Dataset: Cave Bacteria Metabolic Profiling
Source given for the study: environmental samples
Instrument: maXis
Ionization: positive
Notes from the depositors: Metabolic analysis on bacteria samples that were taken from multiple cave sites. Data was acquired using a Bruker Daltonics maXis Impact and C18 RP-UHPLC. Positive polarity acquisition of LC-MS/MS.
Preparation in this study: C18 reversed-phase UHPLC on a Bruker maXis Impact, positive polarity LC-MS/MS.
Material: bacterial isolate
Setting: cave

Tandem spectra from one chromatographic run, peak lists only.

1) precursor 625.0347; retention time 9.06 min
- 622.0283 ... 100
- 623.0301 ... 35
- 540.0046 ... 14
- 477.9876 ... 5
- 558.0131 ... 5

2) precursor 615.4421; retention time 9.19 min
- 615.4426 ... 100
- 478.9642 ... 6
- 497.3562 ... 6
- 394.1845 ... 6
- 296.0332 ... 5
- 337.2281 ... 5
- 419.0567 ... 5
- 140.0682 ... 5
- 142.1507 ... 5
- 224.0713 ... 5
- 300.1642 ... 5
- 301.1362 ... 5
- 611.4601 ... 5
- 301.0544 ... 5
- 349.2403 ... 5
- 477.4037 ... 5
- 124.0913 ... 4
- 179.1444 ... 4
- 480.2135 ... 4
- 109.0984 ... 4
- 196.1166 ... 4
- 247.9935 ... 4

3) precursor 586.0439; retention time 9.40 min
- 558.0148 ... 100
- 475.9944 ... 22
- 586.0435 ... 22
- 455.9814 ... 20
- 559.0107 ... 17
- 331.9461 ... 11
- 413.9697 ... 10
- 393.9739 ... 10
- 246.9144 ... 9
- 493.9937 ... 8
- 259.0956 ... 8
- 435.9689 ... 7
- 287.9390 ... 7
- 558.7280 ... 7
- 371.9695 ... 7
- 538.0189 ... 7
- 314.9865 ... 7
- 131.0912 ... 7
- 206.9667 ... 7
- 99.9969 ... 7
- 124.0911 ... 7
- 146.1022 ... 7

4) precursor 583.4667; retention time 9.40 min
- 558.0126 ... 100
- 331.9500 ... 21
- 455.9818 ... 16
- 238.1044 ... 15
- 475.9862 ... 10
- 236.1256 ... 10
- 190.1277 ... 10
- 256.1206 ... 10
- 254.1362 ... 9
- 355.2161 ... 9
- 351.9978 ... 8
- 413.9682 ... 8
- 126.0161 ... 8
- 62.8960 ... 8
- 144.0027 ... 8
- 390.3102 ... 8
- 559.0234 ... 8
- 85.0295 ... 7
- 522.0536 ... 7
- 454.7553 ... 7
- 107.0852 ... 7
- 383.2191 ... 7

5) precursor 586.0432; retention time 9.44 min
- 558.0145 ... 100
- 586.0435 ... 42
- 559.0176 ... 17
- 413.9757 ... 13
- 455.9798 ... 13
- 475.9924 ... 11
- 494.0010 ... 11
- 245.9440 ... 10
- 270.0001 ... 10
- 331.9547 ... 10
- 361.1885 ... 9
- 296.1862 ... 8
- 329.6924 ... 8
- 393.9647 ... 8
- 414.9713 ... 8
- 473.3016 ... 8
- 360.1936 ... 7
- 283.1125 ... 7
- 496.0026 ... 7
- 253.9826 ... 7
- 351.9792 ... 7
- 275.0732 ... 7

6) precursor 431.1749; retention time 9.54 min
- 431.1765 ... 100
- 119.0874 ... 11
- 81.0699 ... 11
- 107.0893 ... 10
- 273.1479 ... 10
- 268.1383 ... 9
- 210.1864 ... 9
- 416.1497 ... 9
- 231.1118 ... 8
- 111.1150 ... 8
- 413.3788 ... 8
- 226.1138 ... 8
- 315.1700 ... 8
- 327.2031 ... 8
- 277.2434 ... 8
- 298.2188 ... 7
- 285.7978 ... 7
- 110.9558 ... 7
- 122.0997 ... 7
- 178.9979 ... 7
- 289.1714 ... 7
- 393.2767 ... 7

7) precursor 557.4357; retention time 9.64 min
- 557.4352 ... 100
- 449.3752 ... 1
- 555.3710 ... 1
- 555.7906 ... 1
- 179.0750 ... 1
- 84.0445 ... 1
- 445.2595 ... 1
- 538.0983 ... 1
- 255.1561 ... 1
- 554.4184 ... 1
- 85.0295 ... 1
- 442.0692 ... 1
- 310.1580 ... 1
- 397.6804 ... 1
- 211.1125 ... 1
- 380.9733 ... 1
- 90.9752 ... 1
- 351.2263 ... 1
- 301.1126 ... 1
- 363.1610 ... 1
- 487.3743 ... 1
- 317.3156 ... 1

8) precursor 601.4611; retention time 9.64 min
- 601.4603 ... 100
- 558.0135 ... 7
- 324.3222 ... 6
- 176.0608 ... 6
- 496.0132 ... 5
- 181.0996 ... 4
- 295.1580 ... 4
- 321.2261 ... 4
- 301.1989 ... 4
- 301.1403 ... 4
- 328.1206 ... 4
- 494.0099 ... 4
- 561.3340 ... 4
- 162.9096 ... 4
- 237.1460 ... 4
- 289.9340 ... 4
- 317.2855 ... 4
- 246.0936 ... 4
- 259.2364 ... 4
- 267.9463 ... 4
- 559.3578 ... 4
- 233.1773 ... 3

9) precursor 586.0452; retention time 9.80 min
- 558.0121 ... 100
- 586.0440 ... 34
- 475.9855 ... 19
- 177.0874 ... 17
- 455.9807 ... 13
- 559.0139 ... 12
- 413.9720 ... 10
- 331.9472 ... 10
- 309.1984 ... 10
- 560.0209 ... 10
- 193.1205 ... 9
- 288.9925 ... 8
- 351.9516 ... 8
- 411.9686 ... 8
- 337.2351 ... 8
- 493.9929 ... 7
- 115.1126 ... 7
- 559.0850 ... 6
- 495.9842 ... 6
- 248.9165 ... 6
- 393.9656 ... 6
- 248.9897 ... 6

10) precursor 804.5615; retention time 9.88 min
- 447.2896 ... 100
- 175.1327 ... 84
- 108.0873 ... 69
- 563.3655 ... 59
- 115.0757 ... 57
- 233.1693 ... 51
- 117.0902 ... 51
- 157.1230 ... 50
- 679.4528 ... 47
- 389.2497 ... 42
- 157.0987 ... 40
- 448.2912 ... 38
- 621.4149 ... 35
- 505.3362 ... 34
- 331.2043 ... 33
- 737.4919 ... 31
- 186.1239 ... 30
- 291.2144 ... 29
- 680.4706 ... 26
- 390.2513 ... 26
- 176.1404 ... 23
- 215.1620 ... 23

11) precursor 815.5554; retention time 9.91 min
- 815.5557 ... 100
- 117.0914 ... 27
- 175.1298 ... 12
- 206.1429 ... 10
- 505.3328 ... 10
- 563.3743 ... 8
- 793.5116 ... 8
- 157.1190 ... 7
- 331.2106 ... 7
- 795.5308 ... 7
- 379.2489 ... 6
- 182.0774 ... 6
- 796.5379 ... 6
- 88.0528 ... 6
- 233.1310 ... 6
- 446.2879 ... 6
- 559.3627 ... 6
- 612.3987 ... 6
- 99.0788 ... 5
- 137.1010 ... 5
- 409.2726 ... 5
- 680.4834 ... 5

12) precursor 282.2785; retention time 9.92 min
- 129.0714 ... 100
- 173.1271 ... 96
- 109.1016 ... 88
- 196.1164 ... 82
- 150.0224 ... 79
- 109.0659 ... 77
- 268.1812 ... 77
- 197.1353 ... 76
- 93.0708 ... 75
- 143.0860 ... 75
- 94.0784 ... 68
- 123.1178 ... 66
- 131.0845 ... 65
- 135.1505 ... 65
- 165.0759 ... 64
- 121.0980 ... 63
- 171.1150 ... 63
- 95.0887 ... 62
- 155.0852 ... 62
- 145.0638 ... 61
- 211.0913 ... 61
- 141.0744 ... 60

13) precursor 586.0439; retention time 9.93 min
- 558.0123 ... 100
- 586.0457 ... 33
- 559.0203 ... 13
- 475.9907 ... 11
- 455.9765 ... 11
- 391.9801 ... 8
- 352.0131 ... 8
- 332.9562 ... 8
- 204.9733 ... 7
- 330.1006 ... 7
- 560.0088 ... 6
- 192.1753 ... 6
- 184.9236 ... 6
- 332.0175 ... 6
- 173.9705 ... 6
- 284.8210 ... 5
- 542.0205 ... 5
- 157.0993 ... 5
- 416.9473 ... 5
- 543.1873 ... 5
- 169.9536 ... 5
- 291.9976 ... 5

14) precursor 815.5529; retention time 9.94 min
- 815.5568 ... 100
- 117.0904 ... 24
- 390.2473 ... 21
- 447.2835 ... 18
- 157.1141 ... 17
- 756.5327 ... 17
- 680.4667 ... 17
- 563.3757 ... 16
- 679.4624 ... 16
- 389.2446 ... 15
- 197.1701 ... 14
- 802.9208 ... 14
- 438.2940 ... 14
- 644.3961 ... 14
- 99.0848 ... 13
- 273.1844 ... 13
- 738.5788 ... 13
- 496.3365 ... 13
- 160.8057 ... 13
- 81.0324 ... 13
- 88.0529 ... 13
- 186.1338 ... 13

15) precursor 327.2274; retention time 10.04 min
- 327.2281 ... 100
- 284.2041 ... 17
- 98.9846 ... 14
- 195.1239 ... 13
- 282.2772 ... 11
- 270.1375 ... 11
- 147.0770 ... 10
- 107.0853 ... 10
- 117.9795 ... 10
- 146.1240 ... 9
- 173.0931 ... 9
- 197.1310 ... 9
- 150.0278 ... 9
- 199.1147 ... 9
- 237.1339 ... 9
- 255.1263 ... 9
- 273.2139 ... 9
- 145.0697 ... 8
- 158.1521 ... 8
- 256.2621 ... 8
- 155.0877 ... 8
- 171.0983 ... 8

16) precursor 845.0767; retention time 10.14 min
- 845.0777 ... 100
- 843.5752 ... 12
- 447.2858 ... 9
- 505.3282 ... 8
- 564.3552 ... 8
- 331.2139 ... 8
- 233.1719 ... 7
- 621.4103 ... 7
- 397.2012 ... 7
- 175.1270 ... 7
- 215.1651 ... 7
- 389.2525 ... 7
- 311.1953 ... 6
- 737.5264 ... 6
- 661.4465 ... 6
- 677.4340 ... 6
- 842.5099 ... 5
- 177.1201 ... 5
- 318.1663 ... 5
- 389.7685 ... 5
- 563.3733 ... 5
- 737.4786 ... 5

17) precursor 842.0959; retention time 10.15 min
- 215.1402 ... 100
- 447.2887 ... 93
- 505.3375 ... 63
- 157.1022 ... 59
- 157.1217 ... 55
- 563.3818 ... 49
- 389.2463 ... 43
- 117.0895 ... 41
- 621.4174 ... 40
- 233.1693 ... 38
- 99.0821 ... 37
- 622.4081 ... 36
- 564.3775 ... 35
- 101.0973 ... 35
- 445.2746 ... 35
- 795.5414 ... 35
- 313.2009 ... 32
- 737.4905 ... 32
- 244.1674 ... 27
- 679.4651 ... 27
- 216.1563 ... 26
- 291.1559 ... 25

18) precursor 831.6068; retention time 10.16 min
- 117.0907 ... 100
- 447.2877 ... 82
- 621.4127 ... 77
- 175.1312 ... 75
- 505.3268 ... 60
- 389.2493 ... 56
- 115.0745 ... 53
- 737.5005 ... 53
- 563.3746 ... 52
- 186.1236 ... 50
- 99.0823 ... 42
- 233.1732 ... 39
- 157.1214 ... 38
- 795.5320 ... 35
- 215.1416 ... 34
- 561.3587 ... 31
- 622.4195 ... 31
- 291.2120 ... 30
- 738.5025 ... 30
- 313.1980 ... 30
- 81.0736 ... 29
- 157.1004 ... 29

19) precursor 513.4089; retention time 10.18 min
- 513.4079 ... 100
- 469.3306 ... 12
- 470.3232 ... 11
- 109.1003 ... 10
- 318.7818 ... 9
- 329.1697 ... 9
- 343.1380 ... 9
- 123.0858 ... 9
- 256.2566 ... 9
- 407.1630 ... 9
- 154.0844 ... 8
- 272.1735 ... 8
- 248.1249 ... 8
- 168.0467 ... 8
- 168.9136 ... 8
- 408.7850 ... 8
- 102.0609 ... 8
- 208.2173 ... 8
- 166.0838 ... 8
- 245.1313 ... 8
- 270.0625 ... 7
- 117.0766 ... 7

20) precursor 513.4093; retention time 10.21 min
- 513.4115 ... 100
- 97.0651 ... 10
- 469.3282 ... 8
- 144.0649 ... 8
- 181.9540 ... 8
- 255.1214 ... 7
- 344.2213 ... 7
- 496.1300 ... 7
- 255.2579 ... 7
- 426.1585 ... 6
- 149.1333 ... 6
- 231.1151 ... 6
- 234.1316 ... 6
- 277.1411 ... 6
- 299.9173 ... 6
- 348.3567 ... 6
- 256.2625 ... 6
- 420.3598 ... 6
- 130.0670 ... 6
- 163.9008 ... 6
- 351.2585 ... 6
- 188.1188 ... 6

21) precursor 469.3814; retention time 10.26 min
- 469.3847 ... 100
- 329.1696 ... 15
- 219.1445 ... 9
- 333.0071 ... 9
- 222.9688 ... 9
- 219.0504 ... 8
- 325.0605 ... 8
- 85.1030 ... 8
- 226.0454 ... 8
- 404.2362 ... 8
- 172.9912 ... 8
- 239.1156 ... 8
- 356.1688 ... 8
- 134.9843 ... 7
- 211.1503 ... 7
- 299.1433 ... 7
- 151.0767 ... 7
- 223.1350 ... 7
- 405.1559 ... 7
- 331.1778 ... 7
- 353.1292 ... 7
- 123.0638 ... 7

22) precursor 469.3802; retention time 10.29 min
- 466.5242 ... 100
- 97.1043 ... 89
- 466.4873 ... 72
- 144.9251 ... 70
- 343.2189 ... 67
- 305.0753 ... 66
- 217.1657 ... 65
- 255.2039 ... 65
- 354.2020 ... 65
- 427.3411 ... 62
- 467.2862 ... 62
- 233.1958 ... 61
- 289.7839 ... 61
- 215.0472 ... 60
- 237.1248 ... 60
- 291.1726 ... 60
- 231.2209 ... 59
- 114.0467 ... 58
- 121.0653 ... 58
- 383.0133 ... 58
- 135.8679 ... 57
- 104.0485 ... 56

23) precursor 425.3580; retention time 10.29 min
- 425.3533 ... 100
- 109.1023 ... 14
- 225.0572 ... 14
- 147.1205 ... 13
- 169.1232 ... 13
- 198.9549 ... 12
- 110.0762 ... 11
- 158.9685 ... 11
- 269.2334 ... 11
- 147.0457 ... 11
- 180.1861 ... 11
- 309.1719 ... 11
- 324.3346 ... 11
- 278.1845 ... 11
- 306.2569 ... 11
- 343.2336 ... 11
- 163.1128 ... 10
- 176.9853 ... 10
- 187.1332 ... 10
- 101.0575 ... 10
- 239.0602 ... 10
- 367.2256 ... 10

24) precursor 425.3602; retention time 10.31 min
- 425.3573 ... 100
- 137.1360 ... 16
- 177.0118 ... 10
- 207.2033 ... 10
- 155.0730 ... 9
- 253.1584 ... 9
- 119.1245 ... 9
- 351.1487 ... 9
- 167.0998 ... 8
- 299.0403 ... 8
- 149.0484 ... 8
- 96.0826 ... 8
- 422.3236 ... 8
- 125.0898 ... 8
- 193.1881 ... 8
- 301.1200 ... 8
- 377.2005 ... 8
- 172.1192 ... 8
- 201.9946 ... 8
- 262.1864 ... 8
- 173.0018 ... 8
- 195.0741 ... 8

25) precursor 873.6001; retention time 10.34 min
- 873.5965 ... 100
- 175.1323 ... 18
- 117.0902 ... 15
- 621.4147 ... 12
- 291.2132 ... 12
- 186.1220 ... 11
- 795.5555 ... 9
- 157.1035 ... 8
- 563.3807 ... 8
- 115.0757 ... 8
- 244.1615 ... 8
- 680.4687 ... 7
- 737.5074 ... 7
- 545.3502 ... 7
- 351.2438 ... 7
- 448.2883 ... 7
- 233.1737 ... 6
- 447.2914 ... 6
- 99.0829 ... 6
- 322.2465 ... 6
- 387.9075 ... 6
- 187.1279 ... 6

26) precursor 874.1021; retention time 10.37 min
- 874.1015 ... 100
- 233.1732 ... 11
- 447.2869 ... 9
- 621.4159 ... 9
- 117.0925 ... 9
- 679.4484 ... 8
- 505.3310 ... 8
- 186.1242 ... 8
- 389.2493 ... 8
- 563.3746 ... 7
- 564.3718 ... 6
- 99.0805 ... 6
- 175.1331 ... 6
- 313.1986 ... 6
- 796.5457 ... 6
- 872.5823 ... 5
- 206.1418 ... 5
- 795.5259 ... 5
- 235.1580 ... 5
- 176.1359 ... 4
- 302.2096 ... 4
- 506.3470 ... 4

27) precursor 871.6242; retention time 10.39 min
- 117.0902 ... 100
- 505.3382 ... 83
- 737.5023 ... 62
- 447.2887 ... 57
- 175.1318 ... 56
- 157.1206 ... 51
- 563.3782 ... 45
- 331.2066 ... 45
- 215.1444 ... 45
- 621.4157 ... 44
- 186.1260 ... 38
- 853.5734 ... 38
- 371.2433 ... 37
- 115.0729 ... 34
- 679.4490 ... 32
- 389.2439 ... 30
- 793.5488 ... 27
- 796.5664 ... 27
- 854.5953 ... 26
- 291.2154 ... 23
- 411.2808 ... 22
- 390.2495 ... 22

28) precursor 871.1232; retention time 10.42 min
- 186.1236 ... 100
- 117.0904 ... 90
- 505.3271 ... 80
- 175.1339 ... 75
- 389.2498 ... 70
- 447.2889 ... 70
- 621.4095 ... 63
- 795.5449 ... 61
- 157.1025 ... 59
- 679.4513 ... 58
- 215.1393 ... 56
- 233.1744 ... 51
- 563.3719 ... 48
- 737.5048 ... 47
- 273.1872 ... 46
- 87.0472 ... 44
- 796.5300 ... 40
- 506.3380 ... 38
- 109.0880 ... 37
- 244.1638 ... 37
- 313.1970 ... 37
- 622.4242 ... 37

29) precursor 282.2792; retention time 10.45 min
- 149.0239 ... 100
- 131.0870 ... 70
- 185.1293 ... 69
- 199.1122 ... 66
- 192.8710 ... 55
- 156.0971 ... 54
- 149.0995 ... 53
- 109.1025 ... 52
- 243.8790 ... 50
- 187.1173 ... 46
- 98.9603 ... 44
- 197.0959 ... 44
- 229.8962 ... 43
- 224.1638 ... 42
- 282.2804 ... 42
- 134.0910 ... 41
- 179.0846 ... 41
- 183.1118 ... 41
- 141.0675 ... 40
- 165.0532 ... 40
- 213.1599 ... 40
- 225.1272 ... 40

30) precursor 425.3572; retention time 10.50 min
- 425.3569 ... 100
- 132.1109 ... 15
- 155.0732 ... 12
- 183.0279 ... 12
- 380.2374 ... 12
- 121.1027 ... 12
- 369.2939 ... 11
- 169.0300 ... 11
- 174.0073 ... 11
- 145.0833 ... 11
- 229.0110 ... 10
- 365.1609 ... 10
- 105.0343 ... 10
- 135.0782 ... 10
- 343.1899 ... 10
- 423.2650 ... 10
- 109.0672 ... 10
- 185.0915 ... 10
- 272.2657 ... 10
- 298.2436 ... 10
- 266.1669 ... 10
- 337.1591 ... 10

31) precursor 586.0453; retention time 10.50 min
- 558.0168 ... 100
- 586.0490 ... 43
- 455.9894 ... 26
- 475.9936 ... 19
- 559.0139 ... 18
- 373.2350 ... 17
- 467.3470 ... 14
- 309.9522 ... 13
- 198.9832 ... 13
- 373.3540 ... 13
- 447.3005 ... 12
- 190.9016 ... 12
- 283.2202 ... 12
- 232.9290 ... 11
- 505.4530 ... 11
- 235.1672 ... 11
- 371.9803 ... 11
- 169.9539 ... 11
- 542.3268 ... 11
- 211.1448 ... 11
- 433.9832 ... 11
- 142.9388 ... 10

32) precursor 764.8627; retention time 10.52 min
- 737.5146 ... 100
- 764.8565 ... 94
- 447.2827 ... 91
- 372.2449 ... 91
- 175.1330 ... 79
- 554.8723 ... 68
- 603.4043 ... 59
- 409.2672 ... 57
- 525.3442 ... 54
- 429.2794 ... 53
- 228.8125 ... 51
- 680.4405 ... 51
- 760.9001 ... 51
- 563.3793 ... 49
- 496.3254 ... 47
- 389.2499 ... 46
- 316.3258 ... 46
- 545.3586 ... 46
- 564.3690 ... 46
- 511.8008 ... 45
- 711.4828 ... 44
- 748.5371 ... 44

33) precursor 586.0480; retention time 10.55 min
- 558.0177 ... 100
- 586.0477 ... 34
- 505.3279 ... 23
- 475.9914 ... 22
- 559.0132 ... 19
- 183.0903 ... 16
- 275.2091 ... 15
- 209.0157 ... 14
- 570.2715 ... 14
- 281.1167 ... 13
- 314.0179 ... 13
- 246.1004 ... 13
- 476.9875 ... 13
- 582.5744 ... 13
- 227.9263 ... 12
- 269.1098 ... 12
- 232.9230 ... 11
- 276.0770 ... 11
- 289.9400 ... 11
- 371.9534 ... 11
- 506.3427 ... 11
- 567.3607 ... 11

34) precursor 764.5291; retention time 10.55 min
- 764.5254 ... 100
- 496.3181 ... 31
- 409.2670 ... 25
- 447.2926 ... 23
- 467.8140 ... 23
- 342.2203 ... 23
- 157.1225 ... 19
- 679.4633 ... 18
- 313.1977 ... 16
- 612.4063 ... 16
- 409.7678 ... 16
- 563.3765 ... 16
- 737.4854 ... 15
- 525.3480 ... 15
- 564.3729 ... 15
- 584.3749 ... 14
- 233.1759 ... 14
- 690.4692 ... 14
- 87.0468 ... 14
- 389.2340 ... 14
- 427.1363 ... 13
- 215.1467 ... 13

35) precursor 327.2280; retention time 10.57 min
- 327.2274 ... 100
- 325.2104 ... 29
- 98.9642 ... 15
- 284.2929 ... 14
- 233.8955 ... 13
- 215.8895 ... 12
- 217.8873 ... 11
- 127.0727 ... 11
- 235.8943 ... 10
- 108.9759 ... 10
- 136.0744 ... 10
- 220.8643 ... 9
- 289.2194 ... 9
- 116.9716 ... 9
- 177.0833 ... 9
- 230.8743 ... 9
- 240.2791 ... 9
- 202.1445 ... 9
- 240.1094 ... 9
- 253.1317 ... 9
- 200.0501 ... 9
- 233.2294 ... 9

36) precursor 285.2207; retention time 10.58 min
- 285.2191 ... 100
- 133.1042 ... 32
- 210.8841 ... 31
- 228.8920 ... 25
- 233.8989 ... 23
- 201.1234 ... 23
- 192.8703 ... 21
- 147.0811 ... 21
- 147.1171 ... 21
- 119.0823 ... 20
- 161.0902 ... 20
- 230.8692 ... 20
- 164.1173 ... 20
- 143.0850 ... 20
- 115.9666 ... 19
- 215.8926 ... 19
- 128.9587 ... 19
- 117.9577 ... 18
- 239.1803 ... 18
- 145.0985 ... 17
- 235.8861 ... 17
- 116.9697 ... 16

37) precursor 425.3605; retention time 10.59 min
- 425.3580 ... 100
- 189.0020 ... 17
- 173.0097 ... 16
- 199.0232 ... 16
- 167.0331 ... 14
- 341.1947 ... 14
- 203.0215 ... 13
- 291.0681 ... 12
- 184.9861 ... 11
- 185.9795 ... 11
- 130.9977 ... 11
- 176.0005 ... 10
- 176.9934 ... 10
- 154.9989 ... 10
- 225.1648 ... 10
- 119.0877 ... 10
- 84.9033 ... 10
- 322.1394 ... 10
- 217.1865 ... 10
- 246.1378 ... 10
- 366.0959 ... 10
- 214.9717 ... 10

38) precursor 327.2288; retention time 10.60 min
- 327.2288 ... 100
- 325.2111 ... 18
- 233.8980 ... 17
- 115.9653 ... 14
- 217.8863 ... 12
- 235.8841 ... 12
- 215.8822 ... 11
- 285.1134 ... 10
- 243.8884 ... 10
- 112.1359 ... 9
- 145.1024 ... 9
- 205.8616 ... 9
- 230.8699 ... 8
- 202.8565 ... 8
- 281.1567 ... 8
- 164.0766 ... 8
- 157.0996 ... 8
- 180.0877 ... 8
- 263.8888 ... 8
- 111.1153 ... 7
- 261.8984 ... 7
- 105.0690 ... 7

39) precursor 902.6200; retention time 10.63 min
- 902.6172 ... 100
- 505.3288 ... 16
- 621.4131 ... 12
- 447.2908 ... 11
- 679.4584 ... 10
- 389.2479 ... 9
- 117.0915 ... 9
- 186.1263 ... 9
- 506.3413 ... 8
- 175.1315 ... 8
- 215.1453 ... 7
- 737.4991 ... 6
- 900.6254 ... 6
- 331.2275 ... 6
- 233.1776 ... 6
- 115.0739 ... 5
- 853.5800 ... 5
- 395.2436 ... 5
- 623.4279 ... 5
- 680.4656 ... 5
- 469.0376 ... 5
- 360.2551 ... 4

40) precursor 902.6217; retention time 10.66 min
- 902.6218 ... 100
- 186.1226 ... 14
- 447.2883 ... 13
- 795.5314 ... 12
- 563.3627 ... 10
- 175.1337 ... 9
- 273.1842 ... 9
- 389.2466 ... 7
- 621.4137 ... 7
- 505.3282 ... 7
- 331.2070 ... 7
- 115.0779 ... 6
- 564.3774 ... 5
- 900.6606 ... 5
- 445.2737 ... 5
- 680.4597 ... 5
- 117.0914 ... 4
- 215.1629 ... 4
- 622.4181 ... 4
- 737.5032 ... 4
- 256.1613 ... 4
- 738.5076 ... 4

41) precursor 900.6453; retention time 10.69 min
- 186.1231 ... 100
- 563.3754 ... 91
- 679.4540 ... 88
- 157.1208 ... 86
- 621.4183 ... 76
- 795.5383 ... 75
- 447.2921 ... 69
- 389.2503 ... 69
- 87.0451 ... 63
- 117.0906 ... 63
- 737.4955 ... 62
- 175.1330 ... 59
- 853.5891 ... 54
- 738.5005 ... 53
- 564.3856 ... 53
- 233.1731 ... 51
- 448.2990 ... 50
- 215.1413 ... 45
- 99.0811 ... 44
- 505.3349 ... 43
- 331.2086 ... 36
- 623.4208 ... 34

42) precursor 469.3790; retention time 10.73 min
- 469.3833 ... 100
- 287.1725 ... 23
- 253.0729 ... 13
- 189.0025 ... 11
- 296.1263 ... 10
- 209.0189 ... 9
- 132.9990 ... 8
- 149.0924 ... 8
- 171.0416 ... 8
- 201.0242 ... 8
- 208.1634 ... 8
- 299.1991 ... 8
- 185.0136 ... 8
- 203.0298 ... 8
- 283.0901 ... 8
- 288.1853 ... 8
- 467.2918 ... 8
- 303.1315 ... 7
- 310.1066 ... 7
- 422.2581 ... 7
- 173.0279 ... 7
- 176.0140 ... 7

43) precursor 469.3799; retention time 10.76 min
- 469.3842 ... 100
- 327.2235 ... 13
- 287.1759 ... 10
- 467.5424 ... 9
- 418.3258 ... 9
- 288.1750 ... 8
- 90.0565 ... 8
- 187.0059 ... 8
- 225.0236 ... 7
- 371.1629 ... 7
- 257.2187 ... 7
- 227.1381 ... 6
- 258.1952 ... 6
- 256.2664 ... 6
- 467.2658 ... 6
- 172.0179 ... 6
- 172.9944 ... 6
- 176.9805 ... 6
- 109.1068 ... 6
- 165.0101 ... 6
- 265.9760 ... 6
- 126.9802 ... 6

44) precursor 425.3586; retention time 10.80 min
- 425.3610 ... 100
- 174.9933 ... 35
- 170.9952 ... 30
- 176.9828 ... 29
- 173.0129 ... 27
- 199.0262 ... 27
- 343.1947 ... 23
- 143.0008 ... 19
- 189.0054 ... 19
- 191.0003 ... 18
- 237.1119 ... 18
- 185.0069 ... 17
- 186.9794 ... 17
- 158.9930 ... 17
- 225.0447 ... 17
- 423.3905 ... 16
- 207.1066 ... 16
- 126.9690 ... 16
- 167.0158 ... 15
- 102.0914 ... 15
- 195.0584 ... 15
- 379.2404 ... 14

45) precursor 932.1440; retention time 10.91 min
- 932.1425 ... 100
- 447.2882 ... 15
- 795.5221 ... 10
- 853.5570 ... 10
- 117.0899 ... 9
- 621.4195 ... 8
- 912.6199 ... 8
- 738.5004 ... 7
- 679.4538 ... 7
- 233.1730 ... 7
- 563.3718 ... 7
- 505.3397 ... 7
- 911.6299 ... 6
- 313.2015 ... 6
- 177.1262 ... 6
- 880.2841 ... 6
- 923.5303 ... 6
- 389.2590 ... 6
- 97.0654 ... 6
- 186.1240 ... 6
- 367.9892 ... 6
- 389.7936 ... 6

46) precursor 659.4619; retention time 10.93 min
- 659.4629 ... 100
- 419.2409 ... 6
- 491.2746 ... 5
- 268.3380 ... 4
- 644.1864 ... 4
- 122.0695 ... 4
- 419.3103 ... 4
- 457.3254 ... 4
- 305.9866 ... 3
- 449.6680 ... 3
- 247.9222 ... 3
- 393.3021 ... 3
- 147.0559 ... 3
- 345.1708 ... 3
- 453.2410 ... 3
- 170.9637 ... 3
- 335.1226 ... 3
- 211.1448 ... 3
- 420.2592 ... 3
- 449.8450 ... 3
- 279.1078 ... 3
- 134.0856 ... 3

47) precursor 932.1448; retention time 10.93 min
- 932.1441 ... 100
- 447.2850 ... 14
- 737.5004 ... 14
- 621.4116 ... 13
- 505.3336 ... 12
- 115.0746 ... 9
- 215.1458 ... 8
- 157.1233 ... 8
- 506.3324 ... 7
- 273.1820 ... 7
- 912.6332 ... 7
- 117.0941 ... 7
- 389.2578 ... 7
- 505.4003 ... 7
- 563.3745 ... 7
- 360.7537 ... 6
- 795.5352 ... 6
- 99.0813 ... 6
- 930.6342 ... 6
- 677.4370 ... 6
- 360.2610 ... 6
- 911.6206 ... 6

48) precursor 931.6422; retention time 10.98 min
- 931.6424 ... 100
- 175.1310 ... 11
- 186.1224 ... 10
- 563.3734 ... 9
- 737.4843 ... 8
- 157.1045 ... 8
- 447.2918 ... 8
- 99.0818 ... 7
- 795.5452 ... 7
- 505.3284 ... 6
- 679.4542 ... 6
- 680.4605 ... 6
- 853.5742 ... 6
- 117.0891 ... 6
- 233.1741 ... 5
- 621.4225 ... 5
- 331.2075 ... 5
- 215.1397 ... 5
- 292.2171 ... 5
- 235.1605 ... 5
- 244.1631 ... 5
- 622.4239 ... 4

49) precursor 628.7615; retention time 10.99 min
- 467.8060 ... 100
- 380.2480 ... 97
- 371.2384 ... 86
- 438.2895 ... 76
- 447.2880 ... 76
- 496.3302 ... 75
- 505.3348 ... 70
- 467.2988 ... 69
- 409.2515 ... 68
- 389.2442 ... 60
- 448.3117 ... 59
- 117.0899 ... 58
- 331.2088 ... 53
- 186.1209 ... 49
- 622.4161 ... 49
- 328.6875 ... 46
- 583.3865 ... 46
- 283.2608 ... 43
- 327.2256 ... 43
- 301.1355 ... 42
- 351.2304 ... 42
- 517.3406 ... 42

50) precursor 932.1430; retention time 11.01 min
- 932.1443 ... 100
- 737.5045 ... 11
- 563.3713 ... 10
- 795.5378 ... 9
- 505.3356 ... 8
- 175.1330 ... 8
- 157.1067 ... 7
- 117.0926 ... 6
- 447.2949 ... 6
- 186.1235 ... 6
- 796.5653 ... 5
- 911.6348 ... 5
- 99.0836 ... 5
- 331.2106 ... 5
- 679.4614 ... 5
- 853.5836 ... 4
- 389.2510 ... 4
- 157.1163 ... 4
- 87.0451 ... 4
- 429.2751 ... 4
- 448.2961 ... 4
- 564.3744 ... 4

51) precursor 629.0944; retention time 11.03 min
- 629.0947 ... 100
- 505.3248 ... 19
- 157.1008 ... 16
- 197.1251 ... 16
- 331.2034 ... 16
- 409.2648 ... 16
- 351.2203 ... 15
- 496.3302 ... 14
- 503.3061 ... 14
- 621.4103 ... 13
- 554.8651 ... 13
- 380.2424 ... 13
- 466.7980 ... 13
- 563.3786 ... 13
- 525.3511 ... 12
- 496.8232 ... 10
- 467.3081 ... 10
- 429.2759 ... 10
- 175.1328 ... 9
- 268.3022 ... 9
- 466.2943 ... 9
- 622.4301 ... 9

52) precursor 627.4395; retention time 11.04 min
- 624.0333 ... 100
- 409.2637 ... 98
- 621.4224 ... 93
- 447.2823 ... 85
- 505.3389 ... 75
- 380.7460 ... 74
- 624.3814 ... 68
- 379.2465 ... 67
- 390.2543 ... 66
- 380.2412 ... 60
- 624.6177 ... 56
- 625.0383 ... 52
- 409.7665 ... 52
- 371.2414 ... 50
- 496.8365 ... 46
- 97.0655 ... 45
- 293.2101 ... 45
- 563.3846 ... 45
- 389.2489 ... 43
- 495.3206 ... 42
- 496.3224 ... 42
- 288.9564 ... 39

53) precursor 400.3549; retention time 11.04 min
- 400.3562 ... 100
- 115.9645 ... 30
- 133.9713 ... 26
- 233.1213 ... 25
- 247.9383 ... 18
- 229.9184 ... 17
- 117.9594 ... 16
- 331.9412 ... 16
- 397.9580 ... 15
- 371.9553 ... 15
- 311.9402 ... 13
- 398.2808 ... 13
- 99.0376 ... 13
- 126.9677 ... 13
- 353.9600 ... 13
- 205.0150 ... 13
- 157.9830 ... 12
- 285.9872 ... 12
- 190.8995 ... 12
- 353.1713 ... 12
- 132.9922 ... 12
- 232.0899 ... 12

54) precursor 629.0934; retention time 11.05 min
- 629.0902 ... 100
- 563.3853 ... 25
- 447.2953 ... 21
- 389.2478 ... 17
- 621.4087 ... 17
- 505.3320 ... 13
- 313.1929 ... 12
- 545.3595 ... 12
- 429.2842 ... 11
- 255.1554 ... 10
- 524.3454 ... 10
- 623.8611 ... 9
- 496.3336 ... 9
- 327.2316 ... 9
- 380.2462 ... 8
- 380.7417 ... 8
- 574.3955 ... 8
- 409.2864 ... 7
- 186.1317 ... 7
- 438.7868 ... 7
- 155.0818 ... 7
- 157.1298 ... 7

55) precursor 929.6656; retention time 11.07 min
- 233.1738 ... 100
- 621.4176 ... 76
- 505.3316 ... 72
- 389.2471 ... 68
- 175.1305 ... 64
- 447.2879 ... 62
- 186.1234 ... 58
- 117.0906 ... 56
- 853.5902 ... 56
- 737.4946 ... 52
- 157.1179 ... 51
- 796.5424 ... 43
- 911.6181 ... 41
- 115.0743 ... 40
- 679.4654 ... 40
- 291.2198 ... 39
- 563.3828 ... 39
- 795.5422 ... 37
- 215.1652 ... 31
- 349.2612 ... 30
- 622.4258 ... 29
- 564.3883 ... 28

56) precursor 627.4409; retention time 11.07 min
- 624.0314 ... 100
- 447.2904 ... 68
- 175.1322 ... 48
- 505.3328 ... 42
- 389.2490 ... 35
- 409.2609 ... 33
- 625.0435 ... 30
- 624.3825 ... 26
- 437.1989 ... 26
- 541.9919 ... 25
- 390.2611 ... 25
- 563.3753 ... 25
- 429.2748 ... 24
- 186.1267 ... 23
- 621.4227 ... 21
- 625.3400 ... 21
- 409.7594 ... 21
- 102.9992 ... 21
- 302.7131 ... 21
- 612.9915 ... 21
- 203.0871 ... 21
- 215.1466 ... 21

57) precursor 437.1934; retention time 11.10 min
- 437.1917 ... 100
- 149.0231 ... 25
- 174.9857 ... 20
- 311.1403 ... 19
- 229.0716 ... 17
- 194.9914 ... 16
- 160.0058 ... 16
- 83.0510 ... 15
- 242.1176 ... 15
- 253.0659 ... 15
- 134.0004 ... 15
- 170.1098 ... 15
- 186.9969 ... 15
- 157.0180 ... 14
- 256.0916 ... 14
- 331.1717 ... 14
- 393.1721 ... 14
- 191.0314 ... 14
- 151.1431 ... 14
- 184.8999 ... 14
- 156.0105 ... 13
- 194.1208 ... 13

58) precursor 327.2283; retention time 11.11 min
- 327.2290 ... 100
- 233.9005 ... 41
- 220.8743 ... 26
- 215.8886 ... 26
- 235.8943 ... 26
- 238.8772 ... 22
- 230.8654 ... 20
- 228.8961 ... 19
- 194.8686 ... 18
- 210.8833 ... 16
- 118.9677 ... 16
- 217.8860 ... 16
- 243.8852 ... 16
- 325.2125 ... 15
- 192.8754 ... 13
- 193.8688 ... 13
- 116.9726 ... 13
- 204.8609 ... 12
- 222.8663 ... 12
- 126.9659 ... 12
- 231.8639 ... 11
- 115.9650 ... 11

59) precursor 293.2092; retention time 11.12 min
- 115.9648 ... 100
- 117.9605 ... 41
- 133.9774 ... 36
- 229.9578 ... 17
- 119.9543 ... 11
- 213.9416 ... 11
- 116.9713 ... 11
- 140.1085 ... 8
- 76.9346 ... 8
- 211.9455 ... 7
- 97.9526 ... 7
- 137.9686 ... 7
- 135.9689 ... 7
- 135.9309 ... 7
- 212.9455 ... 7
- 118.9578 ... 6
- 219.0863 ... 6
- 113.0642 ... 6
- 173.0963 ... 6
- 238.0938 ... 6
- 218.8745 ... 6
- 249.9715 ... 6

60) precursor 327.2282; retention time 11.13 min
- 327.2290 ... 100
- 325.2118 ... 34
- 215.8892 ... 31
- 233.8999 ... 31
- 230.8691 ... 26
- 192.8742 ... 24
- 243.8823 ... 21
- 217.8859 ... 20
- 222.8670 ... 19
- 234.8994 ... 18
- 220.8696 ... 17
- 116.9694 ... 15
- 228.8955 ... 15
- 256.8985 ... 15
- 210.8851 ... 15
- 235.8988 ... 12
- 263.8873 ... 12
- 115.9643 ... 11
- 245.0329 ... 11
- 232.8702 ... 11
- 251.9103 ... 10
- 245.8825 ... 10
